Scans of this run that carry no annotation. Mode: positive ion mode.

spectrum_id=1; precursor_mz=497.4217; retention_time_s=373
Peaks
495.3156 | 100 / 495.3511 | 84 / 495.2520 | 82 /
494.5649 | 74 / 188.1037 | 66 / 395.2266 | 61 /
494.8438 | 61 / 229.1635 | 60 / 455.2960 | 58 /
227.0719 | 57 / 276.1518 | 55 / 475.2262 | 55 /
209.0757 | 53 / 459.2232 | 52 / 144.0772 | 50 /
149.0416 | 50 / 289.0962 | 50 / 306.1478 | 50 /
419.2385 | 50 / 348.1397 | 49 / 362.1171 | 49 /
395.1506 | 49 / 301.1447 | 48 / 131.0745 | 47 /
343.1668 | 47 / 157.1231 | 46 / 337.2916 | 46 /
386.1957 | 46

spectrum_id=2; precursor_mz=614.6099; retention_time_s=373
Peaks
335.1266 | 100 / 301.1394 | 88 / 612.4594 | 42 /
334.2025 | 28 / 415.2498 | 27 / 597.4586 | 22 /
221.1335 | 22 / 133.0859 | 19 / 333.2077 | 19 /
177.1078 | 18 / 337.1467 | 18 / 337.2389 | 18 /
379.2768 | 17 / 302.1407 | 16 / 336.1272 | 16 /
546.2398 | 16 / 598.4537 | 16 / 611.3875 | 16 /
58.9625 | 15 / 280.9003 | 15 / 339.2487 | 15 /
181.1583 | 14 / 596.4514 | 14 / 216.0961 | 13 /
259.0911 | 13 / 315.3124 | 13 / 543.1285 | 13 /
133.1029 | 13

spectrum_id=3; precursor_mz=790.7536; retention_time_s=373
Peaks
577.2486 | 100 / 548.3065 | 95 / 133.0845 | 90 /
302.1572 | 89 / 485.2462 | 89 / 349.1534 | 85 /
245.1129 | 84 / 385.1797 | 80 / 788.5940 | 80 /
235.1358 | 77 / 399.2628 | 77 / 433.7433 | 77 /
124.0834 | 75 / 207.1010 | 75 / 325.1609 | 75 /
435.0994 | 75 / 700.0444 | 75 / 774.5911 | 75 /
786.4199 | 75 / 267.1728 | 74 / 389.2634 | 74 /
475.2696 | 74 / 269.0886 | 72 / 426.2012 | 72 /
458.0386 | 72 / 465.3022 | 72 / 517.1000 | 72 /
184.0622 | 70

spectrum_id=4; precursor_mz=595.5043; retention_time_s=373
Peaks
317.2069 | 100 / 319.2245 | 79 / 315.1937 | 74 /
133.0863 | 64 / 275.1961 | 60 / 316.2010 | 59 /
415.2516 | 51 / 301.1421 | 49 / 529.3672 | 49 /
317.1096 | 46 / 593.4066 | 45 / 271.2617 | 43 /
592.4015 | 39 / 305.1460 | 37 / 149.0975 | 35 /
141.0884 | 35 / 462.2726 | 35 / 227.2399 | 31 /
253.1144 | 30 / 447.1809 | 30 / 108.9931 | 30 /
311.2448 | 29 / 455.2748 | 29 / 319.1185 | 28 /
233.0603 | 27 / 251.1587 | 27 / 224.1431 | 27 /
231.0590 | 27

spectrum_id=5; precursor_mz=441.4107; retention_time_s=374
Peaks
409.2614 | 100 / 441.4045 | 85 / 351.2014 | 74 /
344.1671 | 62 / 438.3512 | 57 / 240.1077 | 54 /
421.1802 | 50 / 257.1188 | 47 / 243.1480 | 47 /
150.1002 | 45 / 160.0901 | 45 / 261.1289 | 45 /
267.1241 | 43 / 133.0846 | 42 / 230.0833 | 42 /
408.7252 | 42 / 211.1177 | 41 / 395.1824 | 41 /
157.1032 | 38 / 171.0673 | 38 / 253.0733 | 38 /
166.0892 | 37 / 213.0388 | 37 / 271.2046 | 37 /
424.1418 | 37 / 201.0892 | 36 / 221.1357 | 36 /
228.2368 | 36

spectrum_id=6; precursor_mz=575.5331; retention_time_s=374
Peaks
301.1407 | 100 / 573.3967 | 46 / 149.0222 | 11 /
297.2427 | 6 / 302.1442 | 5

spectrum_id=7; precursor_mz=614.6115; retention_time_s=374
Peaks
301.1414 | 100 / 597.4557 | 36 / 133.0850 | 29 /
177.1090 | 26 / 598.4544 | 24 / 335.1245 | 22 /
612.4651 | 20 / 302.1486 | 18 / 333.2001 | 14 /
337.2364 | 14 / 595.4453 | 12 / 331.1443 | 11 /
235.2091 | 11 / 133.1029 | 11 / 221.1391 | 11 /
266.1687 | 11 / 269.1246 | 11 / 319.1865 | 11 /
181.2039 | 11 / 431.1491 | 11 / 540.9700 | 10 /
301.2208 | 10 / 337.1858 | 10 / 272.2771 | 9 /
455.0712 | 9 / 171.0075 | 9 / 378.3416 | 9 /
466.2428 | 9

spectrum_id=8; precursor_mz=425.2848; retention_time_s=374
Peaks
301.1393 | 100 / 223.1328 | 92 / 407.3365 | 90 /
359.2161 | 86 / 275.2005 | 77 / 176.1243 | 76 /
240.9532 | 75 / 172.9384 | 67 / 263.1732 | 67 /
188.1010 | 66 / 147.0251 | 65 / 159.9844 | 65 /
241.1231 | 61 / 187.1117 | 60 / 146.0303 | 59 /
169.0693 | 59 / 217.1944 | 59 / 224.1318 | 59 /
388.2437 | 59 / 317.0214 | 58 / 415.1057 | 58 /
232.9078 | 56 / 396.3065 | 55 / 419.3487 | 55 /
423.3431 | 55 / 221.9590 | 54 / 305.1669 | 54 /
421.2455 | 52

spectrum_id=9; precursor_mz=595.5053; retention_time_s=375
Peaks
319.2255 | 100 / 415.2534 | 91 / 317.2137 | 50 /
177.1135 | 48 / 301.1384 | 46 / 320.2305 | 46 /
592.4158 | 46 / 397.2379 | 43 / 331.1783 | 42 /
315.2847 | 40 / 133.0829 | 34 / 353.2139 | 33 /
319.1079 | 32 / 253.2285 | 31 / 173.0718 | 30 /
396.2471 | 30 / 217.1065 | 30 / 315.1921 | 30 /
243.1666 | 29 / 152.0494 | 28 / 221.1653 | 28 /
294.2137 | 27 / 356.2572 | 27 / 523.3039 | 27 /
127.0353 | 26 / 321.2069 | 26 / 381.1294 | 26 /
431.2730 | 26

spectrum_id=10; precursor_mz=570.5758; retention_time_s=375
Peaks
301.1465 | 100 / 568.4380 | 94 / 553.4282 | 74 /
177.1125 | 67 / 554.4354 | 66 / 551.4160 | 47 /
552.4287 | 40 / 200.1225 | 35 / 225.1124 | 34 /
226.9551 | 34 / 397.9521 | 34 / 133.0835 | 33 /
167.0856 | 33 / 179.0143 | 33 / 478.0108 | 32 /
145.0198 | 31 / 149.0222 | 31 / 299.1385 | 31 /
279.1690 | 30 / 371.2343 | 30 / 515.7844 | 30 /
171.1116 | 29 / 291.1941 | 29 / 233.0687 | 29 /
509.3831 | 29 / 109.1054 | 28 / 241.2158 | 28 /
404.0242 | 28

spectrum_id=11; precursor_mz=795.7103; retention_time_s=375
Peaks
793.5236 | 100 / 791.5873 | 40 / 151.1160 | 28 /
515.2620 | 28 / 425.2038 | 27 / 372.1169 | 25 /
419.2102 | 25 / 447.3873 | 25 / 465.1135 | 24 /
302.9742 | 24 / 632.3627 | 24 / 407.1940 | 22 /
267.1241 | 22 / 185.9975 | 21 / 773.6776 | 21 /
792.3572 | 21 / 793.3872 | 21 / 255.1700 | 20 /
366.2104 | 20 / 453.2394 | 20 / 537.3293 | 20 /
793.2087 | 20 / 251.1147 | 19 / 397.0080 | 19 /
413.2591 | 19 / 536.4257 | 19 / 293.0477 | 19 /
538.2707 | 19

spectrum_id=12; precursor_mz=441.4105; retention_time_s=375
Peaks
144.0760 | 100 / 277.2143 | 99 / 417.2489 | 99 /
239.1027 | 79 / 203.0748 | 78 / 166.0943 | 72 /
316.7026 | 72 / 438.2263 | 72 / 439.0806 | 71 /
275.1609 | 70 / 350.1619 | 69 / 155.1094 | 67 /
164.1537 | 66 / 422.3448 | 65 / 245.0755 | 64 /
179.1128 | 63 / 340.7183 | 63 / 342.1620 | 63 /
244.8326 | 60 / 257.1444 | 59 / 309.1863 | 59 /
135.1024 | 57 / 326.6518 | 57 / 155.0797 | 56 /
391.2133 | 56 / 185.1680 | 55 / 175.0986 | 53 /
210.1214 | 53

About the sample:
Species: Cyanobacteria
Acquired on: maXis
Preparation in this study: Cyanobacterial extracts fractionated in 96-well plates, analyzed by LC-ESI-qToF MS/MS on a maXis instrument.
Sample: method: LC-ESI-qToF MS/MS, maXis
Title: Cyanobacteria
